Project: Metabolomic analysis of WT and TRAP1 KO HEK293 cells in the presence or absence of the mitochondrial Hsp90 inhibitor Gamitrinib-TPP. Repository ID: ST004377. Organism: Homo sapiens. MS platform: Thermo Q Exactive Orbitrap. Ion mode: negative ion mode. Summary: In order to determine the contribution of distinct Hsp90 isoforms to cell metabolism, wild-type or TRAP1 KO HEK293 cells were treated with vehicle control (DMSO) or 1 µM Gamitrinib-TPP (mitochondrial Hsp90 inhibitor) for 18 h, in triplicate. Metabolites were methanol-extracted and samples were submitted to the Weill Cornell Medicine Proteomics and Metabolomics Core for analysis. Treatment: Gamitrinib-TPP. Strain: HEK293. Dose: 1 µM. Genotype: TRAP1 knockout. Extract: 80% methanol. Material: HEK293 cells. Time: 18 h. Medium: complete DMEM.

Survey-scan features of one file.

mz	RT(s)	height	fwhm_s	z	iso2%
342.075	623	3.0e4	8	-	-
211.001	625	2.1e5	11	-	-
249.053	625	2.1e5	7	-	-
328.027	625	1.3e5	11	-	-
285.064	625	1.1e5	6	-	-
294.013	625	7.4e4	14	-	-
331.056	625	6.5e4	5	-	-
222.036	625	6.4e4	12	-	-
176.044	625	5.5e4	8	-	-
154.051	625	4.8e4	124	-	-
258.047	625	4.6e4	6	-	-
202.072	625	4.6e4	18	-	-
166.014	625	4.4e4	15	-	-
169.062	625	4.1e4	7	-	-
114.936	625	3.2e4	97	-	-
190.015	626	3.2e5	7	-	-
265.048	626	2.6e5	6	-	-
281.978	626	1.7e5	7	-	-
170.997	626	1.6e5	64	-	-
174.955	626	1.3e5	16	-	-
369.993	626	7.8e4	8	-	-
189.077	626	6.4e4	10	-	-
277.059	626	6.3e4	6	-	-
239.014	626	6.0e4	5	-	-
119.039	626	3.2e4	6	-	-
172.098	626	2.9e4	16	-	-
175.061	626	2.9e4	10	-	-
235.954	627	2.3e5	6	-	-
301.059	627	2.0e5	6	-	-
136.991	627	1.9e5	74	-	-
255.009	627	1.8e5	6	-	-
159.066	627	1.0e5	15	-	-
130.040	627	3.6e4	11	-	-
164.035	627	3.6e4	12	-	-
128.933	627	3.0e4	16	-	-
215.056	627	3.0e4	6	-	-
100.040	627	2.7e4	9	-	-
156.001	628	2.7e5	78	-	-
194.906	628	2.1e5	10	-	-
165.971	628	1.6e5	7	-	-
212.021	628	1.2e5	13	-	-
375.950	628	1.2e5	5	-	-
208.985	628	6.9e4	5	-	-
215.047	628	6.7e4	7	-	-
167.968	628	6.1e4	6	-	-
214.018	628	4.4e4	6	-	-
231.087	628	3.8e4	17	-	-
195.906	628	2.8e4	6	-	-
292.036	629	1.4e5	6	-	-
298.972	629	7.5e4	5	-	-
142.026	629	5.1e4	38	-	-
233.155	629	3.9e4	17	-	-
338.063	629	3.8e4	5	-	-
140.994	629	2.7e4	9	-	-
328.963	631	2.9e5	20	-	-
279.077	631	2.2e5	7	-	-
286.978	631	1.9e5	18	-	-
241.922	631	1.5e5	8	-	-
79.957	631	1.4e5	6	-	-
386.921	631	1.2e5	5	-	-
475.959	631	1.2e5	6	-	-
330.959	631	1.2e5	8	-	-
297.883	631	1.2e5	8	-	-
388.918	631	7.7e4	7	-	-
184.061	631	6.0e4	23	-	-
401.130	631	5.6e4	6	-	-
402.006	631	5.5e4	5	-	-
174.085	631	5.2e4	7	-	-
170.046	631	4.1e4	11	-	-
436.113	631	3.5e4	5	-	-
179.035	631	3.4e4	15	-	-
273.000	632	2.4e5	19	-	-
466.123	632	2.4e5	6	-	-
190.039	632	2.2e5	8	-	-
239.925	632	2.0e5	17	-	-
131.957	632	1.5e5	6	-	-
360.087	632	1.2e5	7	-	-
272.008	632	9.8e4	7	-	-
312.999	632	8.5e4	5	-	-
140.072	632	8.0e4	19	-	-
192.051	632	5.4e4	10	-	-
199.937	632	4.9e4	8	-	-
344.936	632	4.8e4	18	-	-
173.045	632	3.6e4	6	-	-
364.889	633	2.6e5	7	-	-
251.018	633	2.4e5	14	-	-
347.075	633	2.0e5	7	-	-
197.940	633	1.8e5	21	-	-
165.019	633	1.8e5	12	-	-
289.909	633	1.7e5	12	-	-
208.945	633	1.6e5	8	-	-
190.072	633	1.6e5	13	-	-
208.924	633	1.5e5	5	-	-
406.902	633	1.3e5	7	-	-
154.028	633	1.3e5	12	-	-
123.970	633	1.0e5	15	-	-
161.057	633	9.0e4	11	-	-
192.036	633	8.2e4	6	-	-
194.049	633	7.1e4	12	-	-
152.937	633	6.5e4	7	-	-
